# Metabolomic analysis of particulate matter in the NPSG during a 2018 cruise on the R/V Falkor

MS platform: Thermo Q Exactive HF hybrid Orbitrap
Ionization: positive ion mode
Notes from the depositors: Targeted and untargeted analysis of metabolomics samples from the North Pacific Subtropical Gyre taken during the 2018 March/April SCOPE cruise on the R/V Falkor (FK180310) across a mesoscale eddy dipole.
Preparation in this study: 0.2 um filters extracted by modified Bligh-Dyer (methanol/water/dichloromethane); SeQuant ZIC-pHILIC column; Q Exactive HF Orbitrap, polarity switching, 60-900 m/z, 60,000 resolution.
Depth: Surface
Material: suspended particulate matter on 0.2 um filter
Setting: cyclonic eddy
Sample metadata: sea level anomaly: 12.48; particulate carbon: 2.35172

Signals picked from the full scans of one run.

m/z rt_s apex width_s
138.091 123 5.1e6 486
183.102 123 8.1e5 426
165.091 123 3.8e5 348
239.139 124 5.9e5 12
202.180 124 4.5e5 13
127.076 125 3.2e5 301
152.071 128 1.5e6 33
151.097 130 7.7e5 22
168.123 131 3.3e5 23
124.041 135 1.2e6 62
166.046 135 3.1e5 27
130.086 136 3.1e5 471
312.041 138 1.2e6 331
182.118 138 3.5e5 32
123.055 147 4.4e5 25
252.109 175 4.9e5 19
124.042 179 6.8e5 16
144.982 181 2.7e6 418
146.980 181 1.2e6 417
116.071 188 3.3e5 19
171.084 191 2.0e6 17
153.074 191 1.4e6 18
153.091 194 4.1e5 492
150.113 194 3.1e5 22
124.040 195 2.1e6 19
214.065 200 3.8e5 26
268.104 212 4.6e6 18
273.089 212 4.4e5 18
123.081 219 2.7e6 485
179.107 219 3.4e5 482
282.279 220 4.4e5 446
138.056 228 3.4e7 16
136.062 228 9.8e6 16
137.059 228 6.3e5 15
139.053 229 4.4e5 15
388.037 230 6.4e5 15
139.075 230 5.7e5 487
290.160 230 3.6e5 473
121.101 237 5.6e5 480
171.102 238 3.9e5 492
196.083 241 5.2e5 19
181.102 249 4.7e5 19
120.081 260 4.5e5 18
166.086 261 5.6e5 22
125.060 261 2.9e5 491
154.053 262 1.2e6 15
174.022 271 1.2e6 15
186.113 275 3.3e5 29
125.096 286 3.6e5 483
137.046 287 2.8e6 19
112.051 287 2.5e6 19
228.098 288 3.0e5 19
144.102 299 4.1e6 18
132.102 304 8.1e6 21
206.139 307 7.6e5 25
157.097 312 1.0e6 22
139.112 312 3.0e5 483
76.076 313 1.5e7 19
162.113 314 1.1e6 23
127.073 321 3.5e5 19
184.064 322 7.9e5 15
117.049 322 9.9e6 15
112.051 322 3.1e6 16
90.092 322 4.5e5 15
182.015 328 9.7e5 21
182.067 328 4.1e5 54
180.008 331 5.6e5 20
181.012 333 2.9e7 22
179.005 333 8.6e5 22
204.123 338 5.7e5 34
355.935 338 3.6e5 319
115.076 339 6.8e5 479
334.186 339 4.9e5 464
338.342 343 1.3e6 451
119.084 343 7.8e5 18
353.936 343 7.8e5 321
123.100 343 4.5e5 273
211.133 343 4.5e5 479
133.099 343 3.9e5 20
322.186 343 3.2e5 436
141.066 343 9.0e5 19
118.086 344 2.1e8 19
124.100 344 2.1e7 19
123.097 344 5.6e5 18
92.037 349 1.1e6 544
278.160 352 3.8e5 476
137.046 353 4.1e5 24
248.149 353 3.3e5 482
97.065 358 1.4e6 484
87.092 358 1.3e6 4
76.076 358 1.1e6 4
98.072 358 5.9e5 4
75.056 358 5.8e5 5
99.045 358 5.0e5 487
124.076 358 4.1e5 311
89.072 358 4.0e5 5
111.092 358 3.8e5 4
141.091 358 3.6e5 483
155.107 358 3.4e5 483
126.066 358 2.9e5 113
153.077 361 1.0e6 23
111.081 366 1.1e6 486
141.031 366 3.5e5 38
181.122 366 3.2e5 487
127.076 367 3.3e5 182
160.097 370 2.4e6 20
205.090 370 3.8e5 21
112.076 374 3.3e5 497
138.055 378 1.2e7 22
176.128 380 5.1e5 20
225.079 380 4.8e5 21
112.051 388 4.7e5 20
186.113 388 3.8e5 26
185.092 392 9.1e5 18
94.546 392 2.9e5 25
209.084 396 1.3e6 19
175.108 396 7.4e5 22
158.081 396 3.3e5 24
170.118 397 8.3e5 21
174.039 400 1.3e6 16
166.065 400 1.0e6 90
94.546 401 3.0e5 21
152.057 402 2.5e7 17
162.113 402 1.3e7 16
155.054 402 6.2e6 17
168.066 402 5.7e5 296
153.054 402 5.2e5 18
177.036 402 3.1e5 17
236.149 408 2.8e6 18
146.118 408 7.8e5 17
148.097 409 4.1e6 18
104.071 410 9.6e5 408
168.069 413 4.2e5 13
165.058 414 8.7e6 16
180.102 414 2.3e6 18
173.092 414 8.4e5 15
121.032 415 4.1e7 14
147.048 415 4.7e6 15
122.032 415 3.6e5 14
94.546 415 3.0e5 14
160.097 416 7.2e6 17
166.086 416 6.2e5 18
62.061 417 4.4e6 436
122.081 422 1.7e6 15
72.081 422 3.2e5 22
191.074 425 3.9e5 14
126.137 425 7.4e5 17
94.546 427 3.3e5 14
80.132 427 3.2e5 16
160.133 428 1.4e6 17
155.082 436 1.1e7 15
94.546 436 3.4e5 22
100.025 437 8.5e5 107
171.113 441 7.7e5 500
178.108 441 3.7e5 15
158.118 445 4.0e5 21
94.546 445 3.8e5 25
207.069 447 4.6e5 15
70.066 448 2.9e5 17
116.071 449 2.4e6 16
122.109 449 8.6e5 15
176.128 449 7.2e5 18
77.110 449 3.0e5 15
123.115 450 3.4e6 15
186.954 450 6.7e5 31
143.082 453 2.5e6 15
225.983 454 1.6e6 31
227.981 457 1.7e6 31
184.956 457 6.2e5 31
246.097 457 4.7e5 24
94.546 457 4.0e5 8
152.071 458 1.9e6 38
144.102 462 3.3e6 15
177.058 465 4.3e5 15
123.041 466 2.3e7 121
164.067 466 1.1e7 108
141.051 466 3.3e6 115
161.063 466 5.7e5 21
225.021 466 3.1e5 86
97.992 467 8.5e5 126
94.546 468 4.1e5 16
166.065 470 1.7e6 92
181.031 470 1.5e6 90
165.068 470 1.2e6 110
139.018 470 1.2e6 106
124.044 470 9.1e5 125
183.029 470 4.4e5 88
165.071 470 3.2e5 101
82.014 474 1.3e6 116
166.086 474 1.1e6 15
61.040 474 1.0e6 378
166.046 475 9.7e5 94
132.102 476 5.1e7 14
250.988 477 1.1e7 373
265.004 477 8.5e5 391
268.015 477 7.7e5 372
160.097 479 1.5e6 17
198.997 483 3.7e5 31
193.090 489 2.4e6 10
131.070 489 7.1e5 11
